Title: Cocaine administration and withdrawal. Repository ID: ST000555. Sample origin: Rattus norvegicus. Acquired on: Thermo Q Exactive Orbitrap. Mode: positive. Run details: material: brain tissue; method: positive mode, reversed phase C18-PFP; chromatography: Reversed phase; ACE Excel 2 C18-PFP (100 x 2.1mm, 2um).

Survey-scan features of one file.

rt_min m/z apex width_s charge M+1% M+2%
3.51 776.4 3.5e4 5 - - -
3.51 268.6 3.2e4 4 - - -
3.52 179.3 9.8e4 3 - - -
3.52 359.3 8.4e4 2 - - -
3.52 152.2 7.3e4 4 - - -
3.52 593.0 6.3e4 3 - - -
3.52 250.2 6.0e4 2 - - -
3.52 298.0 5.9e4 4 - - -
3.52 425.2 5.5e4 4 - - -
3.52 885.4 5.3e4 3 - - -
3.52 819.5 4.7e4 4 - - -
3.52 427.2 4.7e4 3 1 44 -
3.52 890.0 4.0e4 3 - - -
3.52 215.1 3.7e4 6 - - -
3.52 456.2 3.6e4 2 - - -
3.52 601.9 3.5e4 3 - - -
3.52 332.2 3.3e4 3 - - -
3.52 783.9 3.2e4 4 - - -
3.52 669.5 3.2e4 4 - - -
3.52 315.0 5.7e4 5 - - -
3.52 862.0 4.8e4 2 - - -
3.52 761.1 3.1e4 3 - - -
3.53 589.2 7.2e4 2 - - -
3.53 289.1 4.0e4 5 - - -
3.53 117.2 3.9e4 5 - - -
3.53 861.2 3.4e4 3 - - -
3.53 319.3 3.1e4 3 - - -
3.54 260.1 7.9e4 2 - - -
3.54 350.1 3.1e4 4 - - -
3.54 195.2 8.4e4 4 - - -
3.54 185.2 7.8e4 40 - - -
3.54 218.0 7.5e4 6 - - -
3.54 214.0 5.4e4 3 - - -
3.54 851.4 4.8e4 4 - - -
3.54 188.1 3.3e4 7 - - -
3.55 348.6 6.8e4 2 - - -
3.55 686.0 4.9e4 3 - - -
3.55 340.2 4.7e4 4 - - -
3.55 210.0 3.7e4 8 - - -
3.55 144.3 3.5e4 4 - - -
3.55 818.1 3.1e4 4 - - -
3.56 630.9 1.0e5 2 - - -
3.56 895.6 6.5e4 2 1 80 -
3.56 170.2 4.1e4 19 - - -
3.56 631.5 3.8e4 4 - - -
3.56 100.2 3.7e4 14 - - -
3.56 349.4 3.4e4 4 - - -
3.56 219.1 3.3e4 9 - - -
3.56 416.3 5.3e4 2 - - -
3.56 902.6 5.2e4 2 1 56 -
3.56 817.6 5.0e4 2 - - -
3.57 389.3 1.3e5 2 - - -
3.57 390.3 1.0e5 2 1 33 11
3.57 970.9 5.7e4 4 - - -
3.57 329.4 4.2e4 8 - - -
3.57 962.4 3.8e4 3 1 55 -
3.57 261.2 3.3e4 5 - - -
3.57 814.3 3.2e4 3 - - -
3.57 399.2 3.1e4 2 - - -
3.58 808.6 3.9e4 3 1 57 -
3.58 876.8 3.1e4 7 - - -
3.58 208.2 3.9e4 3 - - -
3.58 969.8 3.7e4 4 - - -
3.58 207.0 3.6e4 8 - - -
3.58 668.9 3.3e4 3 - - -
3.58 287.2 3.1e4 3 - - -
3.59 824.5 4.0e4 7 - - -
3.60 847.8 4.6e4 2 1 83 -
3.60 953.7 3.7e4 2 - - -
3.60 842.3 3.5e4 4 - - -
3.60 932.7 3.1e4 3 - - -
3.60 306.2 8.2e4 2 1 23 -
3.60 343.2 6.8e4 2 - - -
3.60 372.2 3.7e4 3 - - -
3.60 344.2 3.3e4 3 - - -
3.61 892.2 3.6e4 2 - - -
3.61 760.3 3.3e4 2 - - -
3.62 370.7 8.3e4 2 - - -
3.62 740.4 7.4e4 3 1 46 -
3.62 362.3 4.4e4 2 - - -
3.62 381.6 4.4e4 2 - - -
3.62 304.2 3.8e4 3 - - -
3.62 920.9 1.2e5 3 1 22 -
3.62 370.9 7.4e4 4 - - -
3.63 828.7 1.2e5 2 1 35 -
3.63 688.4 6.4e4 3 - - -
3.63 438.4 4.5e4 2 - - -
3.63 868.7 3.4e4 2 1 79 -
3.63 973.4 3.1e4 7 1 64 -
3.63 421.3 3.0e4 3 - - -
3.64 920.6 1.3e5 3 1 89 -
3.64 745.5 1.1e5 3 1 23 -
3.64 913.9 7.9e4 3 1 37 -
3.64 813.1 4.6e4 5 - - -
3.64 906.0 4.2e4 5 - - -
3.64 927.9 3.7e4 2 1 82 -
3.64 823.9 3.5e4 2 - - -
3.64 861.6 3.2e4 3 - - -
3.65 951.6 6.4e4 3 1 64 -
3.65 892.6 5.6e4 2 - - -
3.65 914.6 5.2e4 4 - - -
3.65 377.3 4.9e4 3 - - -
3.65 891.7 4.6e4 4 - - -
3.65 896.8 4.5e4 3 1 80 -
3.65 813.8 3.6e4 2 - - -
3.65 224.1 3.6e4 11 - - -
3.65 689.2 3.3e4 3 - - -
3.66 518.5 4.2e4 4 - - -
3.66 176.1 3.4e4 13 - - -
3.66 268.0 3.4e4 5 - - -
3.66 251.2 3.3e4 10 - - -
3.67 938.3 5.4e4 3 1 66 -
3.67 394.4 4.8e4 3 - - -
3.67 206.2 4.0e4 10 - - -
3.67 273.2 3.8e4 4 - - -
3.67 855.3 3.6e4 3 - - -
3.67 212.3 5.0e4 5 - - -
3.68 392.7 6.8e4 2 - - -
3.68 384.3 5.5e4 2 - - -
3.68 393.3 4.2e4 2 - - -
3.68 704.2 3.8e4 3 - - -
3.68 345.2 3.7e4 2 - - -
3.68 784.5 3.7e4 3 1 39 -
3.68 730.4 3.4e4 2 - - -
3.69 352.3 1.1e5 2 1 25 -
3.69 935.7 5.4e4 3 - - -
3.69 939.0 4.1e4 3 - - -
3.69 834.5 3.8e4 4 - - -
3.69 806.0 3.7e4 2 - - -
3.69 797.6 3.5e4 3 1 79 -
3.69 562.5 3.4e4 2 - - -
3.69 895.7 3.3e4 3 - - -
3.69 540.5 5.1e4 3 - - -
3.69 985.7 3.1e4 1 - - -
3.70 820.4 5.6e4 3 1 30 -
3.71 909.9 7.9e4 3 - - -
3.71 103.2 6.9e4 114 - - -
3.71 721.6 3.4e4 4 - - -
3.71 121.1 3.7e4 10 - - -
3.71 382.1 3.1e4 3 - - -
3.72 562.2 3.5e4 4 - - -
3.73 787.1 9.3e4 2 - - -
3.73 867.0 6.1e4 2 1 77 -
3.73 312.7 5.9e4 3 - - -
3.73 190.1 3.5e4 3 - - -
3.73 416.0 7.2e4 2 - - -
3.73 828.4 6.1e4 2 - - -
3.73 431.0 5.5e4 2 1 44 -
3.73 373.1 5.1e4 3 - - -
3.73 425.8 4.8e4 2 - - -
3.73 399.2 4.7e4 2 - - -
3.73 409.1 4.5e4 2 - - -
3.73 416.9 4.5e4 2 1 31 -
3.73 312.1 4.1e4 4 - - -
3.73 311.0 3.9e4 2 - - -
3.73 410.1 3.5e4 2 - - -
3.73 411.1 3.3e4 2 - - -
3.74 172.1 1.4e5 2 - - -
3.74 298.1 1.2e5 2 - - -
3.74 183.0 1.2e5 4 - - -
3.74 168.1 1.1e5 3 - - -
3.74 415.0 1.1e5 2 - - -
3.74 429.9 1.0e5 2 - - -
3.74 359.2 9.3e4 3 - - -
3.74 407.1 8.9e4 2 - - -
3.74 400.1 7.0e4 3 - - -
3.74 406.4 5.3e4 2 - - -
3.74 394.6 5.0e4 3 - - -
3.74 363.2 4.9e4 2 - - -
3.74 408.1 4.7e4 2 - - -
3.74 429.1 4.4e4 2 - - -
3.74 850.4 3.9e4 4 - - -
3.74 387.1 3.7e4 4 - - -
3.74 725.5 3.7e4 2 - - -
3.74 320.3 3.4e4 3 - - -
3.74 392.1 3.2e4 3 - - -
3.74 321.9 3.1e4 4 - - -
3.74 555.6 3.1e4 2 - - -
3.75 361.2 1.1e5 2 - - -
3.75 360.2 7.6e4 3 - - -
3.75 312.9 6.8e4 2 - - -
3.75 362.2 4.9e4 3 - - -
3.75 290.0 3.5e4 4 - - -
3.75 724.6 3.2e4 3 - - -
3.75 277.2 3.0e4 3 - - -
3.75 377.1 1.2e5 2 - - -
3.75 954.6 7.6e4 3 1 42 -
3.75 376.1 6.1e4 3 - - -
3.75 345.2 5.1e4 2 1 34 -
3.76 179.4 8.6e4 4 - - -
3.76 954.9 4.3e4 4 - - -
3.76 703.7 3.7e4 4 - - -
3.76 713.8 3.4e4 2 - - -
3.77 276.2 6.5e4 2 - - -
3.77 375.2 5.0e4 2 - - -
3.78 438.3 5.3e4 2 - - -
3.78 749.7 4.0e4 3 - - -
3.78 874.3 8.0e4 4 - - -
3.78 881.7 7.5e4 2 - - -
3.78 800.0 4.4e4 4 1 55 -
3.79 436.9 9.8e4 2 - - -
3.79 903.9 8.3e4 3 - - -
3.79 447.9 5.1e4 2 - - -
3.79 907.2 4.3e4 4 1 62 -
3.79 275.2 3.8e4 3 - - -
3.79 784.8 3.7e4 4 - - -
3.79 915.1 3.5e4 5 - - -
3.79 880.6 3.4e4 3 - - -
3.80 710.5 8.7e4 3 - - -
3.80 934.4 8.6e4 3 1 50 29
3.80 584.5 5.9e4 4 - - -
3.80 872.4 5.4e4 3 - - -
3.80 428.2 4.9e4 2 - - -
3.80 910.8 4.8e4 5 - - -
3.80 194.1 4.2e4 4 - - -
3.80 928.4 3.3e4 4 - - -
3.80 897.5 1.4e5 3 - - -
3.80 900.8 1.0e5 2 1 53 -
3.80 894.6 8.7e4 2 1 56 -
3.80 882.8 8.3e4 5 - - -
3.80 823.6 6.6e4 2 1 59 -
3.80 892.2 6.4e4 2 - - -
3.80 886.8 6.0e4 3 - - -
3.80 904.4 5.5e4 4 - - -
3.80 832.6 4.9e4 5 - - -
3.80 912.8 4.7e4 3 - - -
3.80 945.1 3.6e4 2 - - -
3.80 943.8 3.6e4 3 - - -
3.80 95.3 3.5e4 5 - - -
3.81 893.8 9.0e4 3 - - -
3.81 892.7 8.2e4 5 - - -
3.81 922.1 3.8e4 2 - - -
3.81 909.0 3.8e4 3 - - -
3.81 845.9 3.8e4 3 - - -
3.81 879.9 3.5e4 4 - - -
3.81 314.1 3.2e4 7 - - -
3.81 954.1 3.1e4 3 - - -
3.82 893.2 9.2e4 3 - - -
3.82 902.7 5.1e4 2 - - -
3.82 833.4 4.3e4 2 - - -
3.82 891.2 3.6e4 5 - - -
3.82 964.9 3.6e4 4 - - -
3.82 911.7 3.5e4 3 - - -
3.82 899.8 1.3e5 3 - - -
3.82 847.0 5.5e4 2 - - -
3.82 871.5 5.4e4 6 - - -
3.82 526.4 5.4e4 2 1 18 -
3.82 998.2 5.4e4 3 - - -
3.82 193.2 4.5e4 4 - - -
3.82 905.0 4.4e4 4 - - -
3.82 606.4 4.0e4 5 - - -
3.82 923.1 3.8e4 4 - - -
3.82 956.4 3.2e4 5 1 79 -
3.82 918.6 3.1e4 6 - - -
3.82 843.2 3.1e4 2 - - -
3.83 265.2 3.0e4 2 - - -
3.84 165.1 7.4e4 3 - - -
3.84 874.7 6.7e4 4 - - -
3.84 460.3 5.9e4 2 - - -
3.84 871.9 5.6e4 6 - - -
3.84 868.4 4.1e4 3 - - -
3.84 862.9 3.8e4 3 - - -
3.84 228.1 1.2e5 2 - - -
3.84 859.3 6.4e4 2 - - -
3.84 875.5 6.4e4 2 1 61 -
3.84 458.8 6.2e4 2 - - -
3.84 857.7 5.8e4 3 1 83 -
3.84 864.9 5.6e4 3 - - -
3.84 874.0 5.6e4 7 - - -
3.84 211.1 5.4e4 4 - - -
3.84 450.3 4.9e4 2 - - -
3.84 930.4 4.7e4 3 - - -
3.84 315.0 4.1e4 4 - - -
3.84 230.1 3.8e4 4 - - -
3.84 982.0 3.4e4 3 - - -
3.84 870.0 3.3e4 6 - - -
3.85 351.1 3.9e4 3 - - -
3.85 233.2 3.8e4 3 - - -
3.85 779.6 3.5e4 5 - - -
3.85 316.2 3.2e4 3 - - -
3.86 952.8 6.1e4 4 - - -
3.86 857.3 4.4e4 5 - - -
3.86 744.3 3.0e4 4 - - -
3.86 333.2 7.9e4 2 - - -
3.86 455.3 6.1e4 2 1 35 -
3.86 189.1 5.9e4 2 - - -
3.86 317.2 4.5e4 3 - - -
3.87 206.1 1.2e5 2 - - -
3.87 740.8 3.4e4 4 1 55 -
3.87 548.4 3.3e4 2 - - -
3.88 725.1 4.3e4 3 1 51 -
3.88 374.3 4.2e4 2 - - -
3.88 157.2 3.1e4 5 - - -
3.88 927.5 3.1e4 7 1 65 -
3.88 480.8 8.0e4 3 - - -
3.88 482.3 6.8e4 2 - - -
3.88 127.2 4.8e4 75 - - -
3.88 554.9 3.8e4 2 - - -
3.88 717.0 3.6e4 3 - - -
3.88 97.9 3.6e4 5 - - -
3.88 927.0 3.5e4 4 1 57 -
3.88 492.1 3.2e4 3 - - -
3.88 496.2 3.2e4 4 - - -
3.89 324.3 1.1e5 2 - - -
3.89 850.1 9.5e4 3 - - -
3.89 352.2 9.2e4 2 1 27 -
3.89 628.3 6.5e4 5 1 59 -
3.89 325.3 6.4e4 3 1 33 -
3.89 402.1 5.9e4 3 - - -
3.89 412.2 4.7e4 3 - - -
3.89 410.1 4.3e4 3 - - -
3.89 403.2 4.2e4 3 - - -
3.89 472.1 4.1e4 3 - - -
3.89 657.1 4.0e4 3 - - -
3.89 923.2 4.0e4 5 - - -
3.89 931.3 3.8e4 4 - - -
3.89 656.1 3.8e4 3 - - -
3.89 391.1 3.7e4 4 - - -
3.89 411.2 3.6e4 2 - - -
3.89 960.5 3.6e4 3 - - -
3.89 799.7 3.4e4 2 - - -
3.89 387.1 3.3e4 4 - - -
3.89 414.2 3.3e4 2 - - -
3.90 625.0 1.1e5 2 - - -
3.90 334.2 1.1e5 3 1 36 22
3.90 850.9 8.3e4 3 - - -
3.90 401.1 7.1e4 2 - - -
3.90 481.1 6.8e4 3 - - -
3.90 650.7 4.8e4 3 1 30 -
3.90 921.1 4.0e4 4 1 70 -
3.90 134.2 4.0e4 3 - - -
3.90 926.7 3.9e4 3 - - -
3.90 526.2 3.3e4 3 1 47 -
3.90 861.4 3.2e4 5 - - -
3.91 650.4 4.4e4 4 1 32 -
3.91 404.0 3.8e4 3 - - -
3.91 929.4 4.5e4 3 - - -
3.91 95.4 4.4e4 4 - - -
3.92 173.1 1.3e5 4 - - -
3.92 190.1 6.6e4 3 - - -
3.92 222.1 6.6e4 3 - - -
3.92 218.1 5.3e4 11 - - -
3.92 408.1 3.1e4 3 - - -
3.93 832.6 1.3e5 2 - - -
3.93 847.1 8.4e4 2 - - -
3.93 503.0 6.5e4 3 - - -
3.93 504.2 4.7e4 2 - - -
3.93 854.3 4.3e4 3 - - -
3.93 975.7 3.9e4 2 - - -
3.93 494.4 3.8e4 2 - - -
3.93 833.1 9.4e4 3 - - -
3.93 838.6 7.1e4 3 1 58 -
3.93 818.6 6.1e4 2 - - -
3.93 851.6 3.7e4 5 - - -
3.93 945.5 3.5e4 2 - - -
3.93 859.9 3.1e4 8 - - -
3.94 972.9 1.1e5 1 - - -
3.94 846.1 8.5e4 3 - - -
3.94 842.3 6.3e4 5 - - -
3.94 964.7 5.5e4 4 - - -
3.94 862.3 4.5e4 3 - - -
3.94 870.0 3.6e4 3 - - -
3.94 749.8 3.3e4 3 - - -
3.94 919.9 3.2e4 2 - - -
3.94 513.8 3.1e4 3 - - -
3.95 306.2 1.4e5 2 1 22 -
3.95 972.4 8.1e4 3 1 78 -
3.95 970.6 6.2e4 3 - - -
3.95 837.6 5.9e4 2 - - -
3.95 966.5 5.8e4 3 1 80 -
3.95 798.3 5.0e4 1 1 40 -
3.95 895.2 4.7e4 4 - - -
3.95 813.4 3.7e4 2 - - -
3.95 980.5 3.7e4 3 - - -
3.95 274.2 3.5e4 3 - - -
3.95 996.9 8.3e4 4 - - -
3.95 976.1 7.5e4 4 - - -
3.95 964.1 5.5e4 3 - - -
3.95 842.9 5.1e4 3 - - -
3.95 968.3 5.0e4 3 - - -
3.95 224.2 4.8e4 3 - - -
3.95 897.3 4.3e4 5 1 69 -
3.95 985.1 4.2e4 3 - - -
3.95 801.4 3.9e4 3 1 69 -
3.95 850.6 3.5e4 4 - - -
3.95 969.8 3.5e4 5 - - -
3.95 803.2 3.5e4 4 1 81 -
3.96 212.0 1.4e5 2 - - -
3.96 293.0 1.1e5 2 - - -
3.96 147.1 9.8e4 8 - - -
3.96 294.1 8.9e4 2 - - -
3.96 976.7 6.7e4 4 1 65 -
3.96 159.2 5.9e4 5 - - -
3.96 844.1 5.8e4 2 - - -
3.96 856.0 5.1e4 2 - - -
3.96 978.2 5.0e4 2 - - -
3.96 903.2 4.8e4 5 - - -
3.96 898.0 4.4e4 3 - - -
3.96 955.0 4.3e4 3 - - -
3.96 852.9 4.3e4 6 - - -
